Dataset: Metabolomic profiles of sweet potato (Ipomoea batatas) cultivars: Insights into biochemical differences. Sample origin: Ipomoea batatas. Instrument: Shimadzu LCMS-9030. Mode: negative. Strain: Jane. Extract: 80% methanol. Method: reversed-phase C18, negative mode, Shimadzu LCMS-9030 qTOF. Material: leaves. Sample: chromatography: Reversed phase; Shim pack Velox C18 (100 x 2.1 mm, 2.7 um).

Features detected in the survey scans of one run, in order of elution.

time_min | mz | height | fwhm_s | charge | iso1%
3.74 | 545.1329 | 1.6e3 | 2 | - | -
3.74 | 865.1795 | 1.6e3 | 6 | - | -
3.74 | 277.0758 | 1.0e3 | 3 | - | -
3.75 | 347.0780 | 3.6e3 | 3 | 2 | 40
3.75 | 737.1741 | 2.0e3 | 3 | - | -
3.75 | 383.1382 | 1.7e3 | 2 | - | -
3.75 | 561.1257 | 1.5e3 | 4 | 1 | 40
3.75 | 357.2145 | 1.4e3 | 3 | - | -
3.75 | 553.2054 | 1.2e3 | 1 | - | -
3.75 | 425.1133 | 1.1e3 | 4 | - | -
3.75 | 465.1171 | 1.1e3 | 3 | - | -
3.75 | 413.1458 | 9.6e2 | 3 | - | -
3.75 | 604.1353 | 9.2e2 | 9 | - | -
3.75 | 565.2493 | 8.8e2 | 6 | - | -
3.75 | 558.1206 | 2.5e3 | 2 | 2 | 61
3.75 | 707.1566 | 1.9e3 | 2 | - | -
3.75 | 793.2035 | 1.5e3 | 2 | - | -
3.75 | 881.1783 | 1.5e3 | 2 | - | -
3.75 | 857.2034 | 1.4e3 | 5 | - | -
3.75 | 805.2106 | 1.2e3 | 2 | - | -
3.75 | 779.2212 | 9.5e2 | 2 | - | -
3.76 | 573.0568 | 2.7e3 | 3 | 1 | 31
3.76 | 427.1825 | 2.5e3 | 2 | - | -
3.76 | 819.2198 | 1.4e3 | 2 | - | -
3.76 | 599.1452 | 1.4e3 | 3 | - | -
3.76 | 784.1753 | 1.0e3 | 3 | - | -
3.76 | 985.2115 | 2.1e3 | 3 | 1 | 61
3.76 | 808.2109 | 2.1e3 | 2 | 1 | 55
3.76 | 513.0319 | 1.3e3 | 2 | - | -
3.76 | 821.2355 | 1.3e3 | 3 | 1 | 70
3.76 | 906.1905 | 1.2e3 | 3 | 1 | 76
3.76 | 823.2465 | 1.2e3 | 2 | - | -
3.76 | 643.0341 | 9.5e2 | 7 | - | -
3.76 | 799.2124 | 9.2e2 | 2 | - | -
3.77 | 512.7401 | 1.3e3 | 3 | - | -
3.77 | 519.1627 | 1.1e3 | 3 | - | -
3.77 | 512.9401 | 9.2e2 | 2 | - | -
3.77 | 517.7021 | 2.5e3 | 9 | - | -
3.77 | 873.1932 | 1.9e3 | 7 | - | -
3.77 | 883.2318 | 1.7e3 | 4 | - | -
3.77 | 739.1741 | 1.5e3 | 4 | - | -
3.77 | 512.8937 | 1.4e3 | 2 | - | -
3.77 | 514.8490 | 1.3e3 | 3 | - | -
3.78 | 516.5025 | 3.3e3 | 11 | - | -
3.78 | 516.9038 | 2.3e3 | 9 | - | -
3.78 | 335.0776 | 2.2e3 | 6 | - | -
3.78 | 517.4822 | 1.3e3 | 10 | - | -
3.78 | 518.7611 | 9.2e2 | 10 | - | -
3.78 | 515.8608 | 3.3e3 | 10 | - | -
3.78 | 738.1699 | 3.1e3 | 4 | - | -
3.78 | 517.0183 | 2.8e3 | 10 | - | -
3.78 | 516.2108 | 2.5e3 | 2 | - | -
3.78 | 517.0913 | 2.5e3 | 10 | - | -
3.78 | 517.2048 | 2.2e3 | 11 | - | -
3.78 | 518.7313 | 1.0e3 | 10 | 3 | 74
3.79 | 516.5290 | 3.5e3 | 9 | - | -
3.79 | 516.8053 | 3.1e3 | 11 | - | -
3.79 | 517.6440 | 2.2e3 | 10 | - | -
3.79 | 518.6114 | 1.8e3 | 5 | - | -
3.79 | 518.5748 | 1.1e3 | 10 | - | -
3.79 | 517.8860 | 1.1e3 | 3 | - | -
3.79 | 517.8348 | 9.5e2 | 8 | - | -
3.79 | 884.2355 | 9.2e2 | 4 | - | -
3.79 | 518.7023 | 1.1e3 | 8 | - | -
3.79 | 512.1517 | 9.9e2 | 2 | - | -
3.80 | 517.6729 | 2.5e3 | 9 | 1 | 40
3.80 | 512.6845 | 1.3e3 | 1 | - | -
3.80 | 516.2344 | 3.5e3 | 17 | - | -
3.80 | 516.3666 | 3.5e3 | 9 | 2 | 61
3.80 | 518.6467 | 1.2e3 | 10 | - | -
3.80 | 517.4196 | 1.1e3 | 3 | - | -
3.80 | 513.2604 | 9.8e2 | 3 | - | -
3.80 | 517.8576 | 8.8e2 | 6 | - | -
3.80 | 516.7445 | 3.5e3 | 9 | - | -
3.80 | 516.8409 | 3.2e3 | 9 | - | -
3.80 | 516.4231 | 2.3e3 | 6 | - | -
3.80 | 353.1971 | 1.8e3 | 2 | - | -
3.80 | 517.7846 | 1.8e3 | 7 | - | -
3.80 | 517.5142 | 1.6e3 | 9 | - | -
3.80 | 517.8084 | 1.3e3 | 8 | - | -
3.80 | 519.5942 | 1.0e3 | 5 | 1 | 35
3.81 | 257.0564 | 3.0e3 | 9 | - | -
3.81 | 516.4446 | 2.2e3 | 7 | - | -
3.81 | 516.9860 | 2.0e3 | 10 | - | -
3.81 | 517.6217 | 1.9e3 | 9 | - | -
3.81 | 512.7984 | 1.6e3 | 2 | - | -
3.81 | 512.6523 | 1.5e3 | 4 | 3 | 90
3.81 | 178.9935 | 1.1e3 | 2 | - | -
3.81 | 135.0447 | 2.9e3 | 10 | - | -
3.82 | 517.2672 | 2.6e3 | 11 | 1 | 33
3.82 | 512.5376 | 1.1e3 | 2 | - | -
3.82 | 821.1060 | 9.6e2 | 4 | - | -
3.82 | 516.9302 | 1.5e3 | 7 | - | -
3.83 | 517.5576 | 2.5e3 | 6 | - | -
3.83 | 517.7311 | 1.9e3 | 9 | - | -
3.83 | 514.9360 | 1.6e3 | 2 | - | -
3.83 | 512.9924 | 1.1e3 | 2 | - | -
3.83 | 257.5579 | 1.1e3 | 10 | - | -
3.83 | 512.8823 | 1.2e3 | 4 | - | -
3.84 | 614.0963 | 3.5e3 | 11 | - | -
